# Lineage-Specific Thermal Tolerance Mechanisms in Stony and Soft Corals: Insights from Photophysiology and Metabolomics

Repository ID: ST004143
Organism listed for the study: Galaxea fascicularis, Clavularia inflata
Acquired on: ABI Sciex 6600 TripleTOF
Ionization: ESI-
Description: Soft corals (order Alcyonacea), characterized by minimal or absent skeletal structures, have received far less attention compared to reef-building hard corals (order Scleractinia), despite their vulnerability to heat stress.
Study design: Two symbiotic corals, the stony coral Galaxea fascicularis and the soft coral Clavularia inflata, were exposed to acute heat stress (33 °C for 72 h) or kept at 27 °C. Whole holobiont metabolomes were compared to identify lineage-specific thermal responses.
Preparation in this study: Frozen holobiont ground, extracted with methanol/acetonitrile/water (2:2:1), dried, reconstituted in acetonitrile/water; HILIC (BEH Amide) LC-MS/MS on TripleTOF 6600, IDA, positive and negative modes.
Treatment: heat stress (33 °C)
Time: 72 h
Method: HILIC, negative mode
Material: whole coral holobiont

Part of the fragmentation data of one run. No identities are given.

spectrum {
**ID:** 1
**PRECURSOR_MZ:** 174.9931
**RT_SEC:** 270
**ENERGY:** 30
m/z | int
132.980 | 7
59.014 | 100
}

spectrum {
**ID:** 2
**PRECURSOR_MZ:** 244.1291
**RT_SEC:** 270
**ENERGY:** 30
m/z | int
130.098 | 100
57.975 | 45
}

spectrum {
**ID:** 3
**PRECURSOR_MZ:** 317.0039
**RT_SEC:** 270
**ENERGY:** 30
m/z | int
238.962 | 12
217.029 | 23
217.004 | 47
174.990 | 16
173.017 | 57
159.012 | 100
115.023 | 9
59.014 | 85
}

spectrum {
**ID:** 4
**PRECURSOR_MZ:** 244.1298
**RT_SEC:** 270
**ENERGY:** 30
m/z | int
130.085 | 100
122.061 | 28
61.990 | 49
41.999 | 28
}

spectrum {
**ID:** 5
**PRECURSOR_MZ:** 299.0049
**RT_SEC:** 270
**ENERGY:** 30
m/z | int
217.003 | 59
201.029 | 8
173.028 | 11
173.013 | 57
156.979 | 38
59.016 | 100
}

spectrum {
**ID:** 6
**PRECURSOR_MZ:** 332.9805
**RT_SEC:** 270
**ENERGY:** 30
m/z | int
314.977 | 62
272.969 | 96
217.005 | 81
198.988 | 41
174.995 | 100
173.016 | 61
156.977 | 22
131.004 | 13
59.015 | 67
}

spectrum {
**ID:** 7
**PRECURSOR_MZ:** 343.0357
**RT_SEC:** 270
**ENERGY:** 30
m/z | int
201.026 | 100
157.032 | 16
88.038 | 6
59.015 | 60
}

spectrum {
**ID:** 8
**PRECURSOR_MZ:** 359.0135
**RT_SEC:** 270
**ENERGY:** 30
m/z | int
217.003 | 100
201.026 | 15
173.014 | 12
156.983 | 6
59.014 | 35
}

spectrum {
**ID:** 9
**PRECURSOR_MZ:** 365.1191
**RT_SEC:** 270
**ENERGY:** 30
m/z | int
207.111 | 49
201.034 | 72
189.101 | 47
162.056 | 65
147.094 | 21
144.033 | 92
126.018 | 100
82.030 | 69
59.011 | 33
}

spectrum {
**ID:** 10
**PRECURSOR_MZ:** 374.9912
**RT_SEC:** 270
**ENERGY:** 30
m/z | int
217.003 | 100
173.014 | 22
59.014 | 9
}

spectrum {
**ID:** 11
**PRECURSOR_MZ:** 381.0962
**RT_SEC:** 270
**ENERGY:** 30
m/z | int
319.065 | 44
271.034 | 41
260.961 | 100
147.092 | 75
120.046 | 27
71.990 | 11
59.014 | 57
}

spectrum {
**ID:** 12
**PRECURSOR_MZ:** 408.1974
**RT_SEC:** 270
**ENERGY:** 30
m/z | int
187.108 | 100
143.114 | 5
130.085 | 9
}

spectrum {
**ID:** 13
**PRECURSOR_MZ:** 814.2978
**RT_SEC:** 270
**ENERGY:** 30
m/z | int
814.303 | 100
770.325 | 2
770.299 | 4
754.408 | 2
736.353 | 1
736.315 | 6
538.268 | 5
}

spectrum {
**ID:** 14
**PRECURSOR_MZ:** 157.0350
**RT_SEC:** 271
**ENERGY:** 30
m/z | int
97.980 | 22
59.016 | 100
}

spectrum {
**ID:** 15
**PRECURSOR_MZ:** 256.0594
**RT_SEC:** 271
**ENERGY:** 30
m/z | int
59.016 | 100
}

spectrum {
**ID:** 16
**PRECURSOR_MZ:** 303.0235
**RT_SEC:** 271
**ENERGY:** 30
m/z | int
161.023 | 14
161.010 | 100
159.009 | 54
158.958 | 14
59.014 | 25
}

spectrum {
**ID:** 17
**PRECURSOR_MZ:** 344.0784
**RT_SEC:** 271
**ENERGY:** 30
m/z | int
284.266 | 10
202.026 | 82
201.026 | 57
191.009 | 32
158.035 | 36
134.055 | 23
134.046 | 100
59.020 | 7
59.015 | 46
}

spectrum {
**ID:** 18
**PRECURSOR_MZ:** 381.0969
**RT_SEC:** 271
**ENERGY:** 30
m/z | int
304.074 | 9
303.064 | 45
260.932 | 76
248.020 | 25
217.001 | 100
187.117 | 7
149.108 | 32
147.094 | 13
71.996 | 13
59.015 | 32
}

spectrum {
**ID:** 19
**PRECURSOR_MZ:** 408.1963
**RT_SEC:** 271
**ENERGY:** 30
m/z | int
307.090 | 8
187.107 | 100
143.119 | 7
130.090 | 5
}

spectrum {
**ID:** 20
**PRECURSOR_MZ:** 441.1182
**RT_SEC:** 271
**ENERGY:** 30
m/z | int
395.169 | 31
381.104 | 15
381.087 | 15
366.081 | 22
366.068 | 30
363.093 | 96
352.053 | 58
349.071 | 43
348.075 | 29
323.103 | 10
323.091 | 42
321.080 | 31
308.066 | 68
304.077 | 54
287.080 | 26
279.104 | 19
217.006 | 100
212.107 | 34
201.036 | 52
173.012 | 15
149.111 | 9
}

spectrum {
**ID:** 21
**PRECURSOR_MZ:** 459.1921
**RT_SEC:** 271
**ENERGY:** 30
m/z | int
459.189 | 100
415.192 | 42
415.159 | 70
372.970 | 8
371.182 | 52
329.179 | 11
317.002 | 35
301.022 | 20
300.116 | 11
256.116 | 22
245.097 | 15
216.997 | 27
197.070 | 23
184.044 | 32
173.111 | 8
159.075 | 16
136.037 | 5
115.052 | 36
114.057 | 4
97.038 | 3
73.039 | 7
}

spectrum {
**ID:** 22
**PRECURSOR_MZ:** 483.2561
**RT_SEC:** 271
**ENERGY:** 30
m/z | int
439.243 | 38
439.215 | 100
421.228 | 98
152.074 | 96
}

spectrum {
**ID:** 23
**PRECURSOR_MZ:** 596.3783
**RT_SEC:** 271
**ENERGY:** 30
m/z | int
596.374 | 100
442.312 | 8
428.288 | 38
411.270 | 16
385.265 | 11
}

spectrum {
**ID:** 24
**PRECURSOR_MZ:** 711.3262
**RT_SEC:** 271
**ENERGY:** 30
m/z | int
711.322 | 100
596.260 | 17
552.268 | 10
431.180 | 3
}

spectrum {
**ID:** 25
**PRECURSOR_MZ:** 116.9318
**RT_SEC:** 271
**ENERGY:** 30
m/z | int
99.926 | 100
59.017 | 32
}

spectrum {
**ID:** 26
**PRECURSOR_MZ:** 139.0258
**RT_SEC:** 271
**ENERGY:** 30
m/z | int
76.970 | 45
43.002 | 100
41.998 | 55
}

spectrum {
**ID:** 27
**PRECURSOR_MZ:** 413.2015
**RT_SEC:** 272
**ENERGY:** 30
m/z | int
413.204 | 46
383.193 | 100
365.164 | 16
339.210 | 5
339.190 | 10
297.193 | 29
129.067 | 84
126.028 | 11
114.055 | 15
59.013 | 4
}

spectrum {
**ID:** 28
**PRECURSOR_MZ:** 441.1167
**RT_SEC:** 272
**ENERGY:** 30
m/z | int
381.104 | 21
363.105 | 35
363.082 | 24
359.010 | 14
352.052 | 34
348.063 | 51
323.093 | 96
322.086 | 7
321.085 | 20
321.073 | 20
308.063 | 77
306.046 | 26
304.071 | 58
287.075 | 22
286.064 | 25
217.005 | 100
201.021 | 47
156.984 | 46
149.105 | 31
147.093 | 9
}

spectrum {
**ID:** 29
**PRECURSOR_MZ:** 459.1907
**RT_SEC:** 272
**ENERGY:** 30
m/z | int
459.192 | 46
415.171 | 73
415.162 | 73
371.180 | 69
317.004 | 38
301.031 | 100
300.111 | 12
298.996 | 50
217.001 | 32
159.011 | 45
115.053 | 81
}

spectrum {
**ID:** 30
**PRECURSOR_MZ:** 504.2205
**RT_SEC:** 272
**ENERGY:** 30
m/z | int
456.251 | 6
283.129 | 100
265.125 | 14
189.103 | 47
149.104 | 5
}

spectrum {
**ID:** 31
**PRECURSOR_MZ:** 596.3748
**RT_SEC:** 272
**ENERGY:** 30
m/z | int
596.375 | 70
548.143 | 61
428.292 | 43
411.274 | 100
393.277 | 41
}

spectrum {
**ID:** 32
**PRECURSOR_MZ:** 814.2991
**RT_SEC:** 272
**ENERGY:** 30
m/z | int
814.297 | 100
770.337 | 5
704.354 | 6
538.271 | 15
}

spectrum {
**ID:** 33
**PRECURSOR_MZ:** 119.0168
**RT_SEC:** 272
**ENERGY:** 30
m/z | int
59.015 | 100
}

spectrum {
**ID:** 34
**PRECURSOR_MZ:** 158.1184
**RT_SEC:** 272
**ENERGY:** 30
m/z | int
59.016 | 100
}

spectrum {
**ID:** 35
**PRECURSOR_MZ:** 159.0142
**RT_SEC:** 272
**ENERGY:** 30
m/z | int
99.926 | 7
97.027 | 9
59.014 | 100
}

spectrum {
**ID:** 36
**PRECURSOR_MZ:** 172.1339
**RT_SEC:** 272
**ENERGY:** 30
m/z | int
88.041 | 100
42.001 | 15
}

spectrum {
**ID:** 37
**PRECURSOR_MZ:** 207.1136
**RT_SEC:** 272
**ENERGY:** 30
m/z | int
59.011 | 100
}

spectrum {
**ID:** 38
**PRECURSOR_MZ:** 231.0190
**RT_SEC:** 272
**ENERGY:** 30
m/z | int
171.138 | 57
73.028 | 100
}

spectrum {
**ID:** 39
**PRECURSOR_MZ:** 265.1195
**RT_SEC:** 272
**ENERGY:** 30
m/z | int
96.969 | 16
96.961 | 100
67.020 | 4
}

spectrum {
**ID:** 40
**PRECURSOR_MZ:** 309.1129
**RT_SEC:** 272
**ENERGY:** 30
m/z | int
309.118 | 8
217.115 | 5
146.081 | 100
71.051 | 5
}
